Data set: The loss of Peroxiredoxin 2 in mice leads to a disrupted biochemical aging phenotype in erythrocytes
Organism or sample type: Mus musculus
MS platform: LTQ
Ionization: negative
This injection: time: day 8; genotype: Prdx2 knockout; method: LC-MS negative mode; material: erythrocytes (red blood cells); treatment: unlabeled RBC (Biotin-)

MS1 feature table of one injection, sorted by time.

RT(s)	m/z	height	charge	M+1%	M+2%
383	533.5	1.8e3	-	-	-
383	471.8	1.7e3	-	-	-
383	470.4	1.7e3	-	-	-
383	273.1	4.6e3	-	-	-
383	344.6	3.4e3	-	-	-
383	549.1	3.0e3	-	-	-
383	385.0	2.6e3	-	-	-
383	512.7	2.6e3	-	-	-
383	497.7	2.5e3	-	-	-
383	346.0	2.4e3	-	-	-
383	815.7	1.9e3	-	-	-
383	478.8	1.8e3	-	-	-
383	420.8	1.8e3	-	-	-
383	566.5	1.4e3	-	-	-
384	414.0	2.9e3	-	-	-
384	423.0	2.7e3	-	-	-
384	261.4	2.4e3	-	-	-
384	337.0	1.8e3	-	-	-
384	748.3	1.6e3	-	-	-
384	528.4	1.6e3	-	-	-
384	561.8	1.5e3	-	-	-
384	353.2	3.4e3	-	-	-
384	457.2	2.1e3	-	-	-
384	414.7	2.1e3	-	-	-
384	538.8	2.0e3	-	-	-
384	503.6	1.9e3	-	-	-
384	434.7	1.8e3	-	-	-
384	506.8	1.8e3	-	-	-
384	594.6	1.5e3	-	-	-
384	790.7	1.4e3	-	-	-
384	698.6	1.4e3	-	-	-
384	212.2	6.2e3	-	-	-
384	407.8	2.1e3	-	-	-
384	347.1	1.8e3	-	-	-
384	477.3	1.8e3	-	-	-
385	298.5	4.4e3	-	-	-
385	376.6	3.6e3	-	-	-
385	266.3	2.2e3	-	-	-
385	391.9	2.0e3	-	-	-
385	423.5	1.6e3	-	-	-
385	429.6	1.4e3	-	-	-
385	224.2	2.7e3	-	-	-
385	475.7	2.2e3	-	-	-
385	628.9	2.2e3	-	-	-
385	496.8	1.4e3	-	-	-
386	399.6	4.2e3	-	-	-
386	310.6	3.5e3	-	-	-
386	409.5	3.1e3	-	-	-
386	335.8	2.6e3	-	-	-
386	457.9	2.0e3	-	-	-
386	545.0	1.8e3	-	-	-
386	428.6	1.6e3	-	-	-
386	394.5	1.6e3	-	-	-
386	329.0	6.3e3	-	-	-
386	408.6	2.4e3	-	-	-
386	289.0	1.9e3	-	-	-
386	341.4	1.9e3	-	-	-
386	489.0	1.9e3	-	-	-
386	532.3	1.8e3	-	-	-
386	747.4	1.7e3	-	-	-
386	622.5	1.6e3	-	-	-
387	324.4	2.3e3	-	-	-
387	417.9	2.3e3	-	-	-
387	789.9	2.2e3	-	-	-
387	433.8	1.8e3	-	-	-
387	340.2	1.7e3	-	-	-
387	375.8	1.6e3	-	-	-
387	387.1	1.6e3	-	-	-
387	436.8	1.5e3	-	-	-
387	836.2	1.5e3	-	-	-
387	330.3	2.9e3	-	-	-
387	612.7	2.5e3	-	-	-
387	304.3	2.5e3	-	-	-
387	433.0	2.4e3	-	-	-
387	441.7	2.3e3	-	-	-
387	456.5	2.1e3	-	-	-
387	358.1	2.1e3	-	-	-
387	480.6	2.0e3	-	-	-
387	491.8	1.9e3	-	-	-
387	448.8	1.9e3	-	-	-
387	368.7	1.8e3	-	-	-
387	389.9	1.6e3	-	-	-
387	337.5	1.6e3	-	-	-
387	488.4	1.6e3	-	-	-
387	514.6	1.5e3	-	-	-
387	510.4	1.5e3	-	-	-
387	400.3	2.5e3	-	-	-
387	483.7	2.0e3	-	-	-
387	502.1	1.9e3	-	-	-
387	389.0	1.8e3	-	-	-
387	494.4	1.8e3	-	-	-
387	379.4	1.5e3	-	-	-
388	333.6	4.1e3	-	-	-
388	518.6	1.6e3	-	-	-
388	361.8	1.5e3	-	-	-
388	203.1	3.6e3	-	-	-
388	398.9	2.8e3	-	-	-
388	309.3	2.1e3	-	-	-
388	550.8	1.7e3	-	-	-
388	377.2	1.5e3	-	-	-
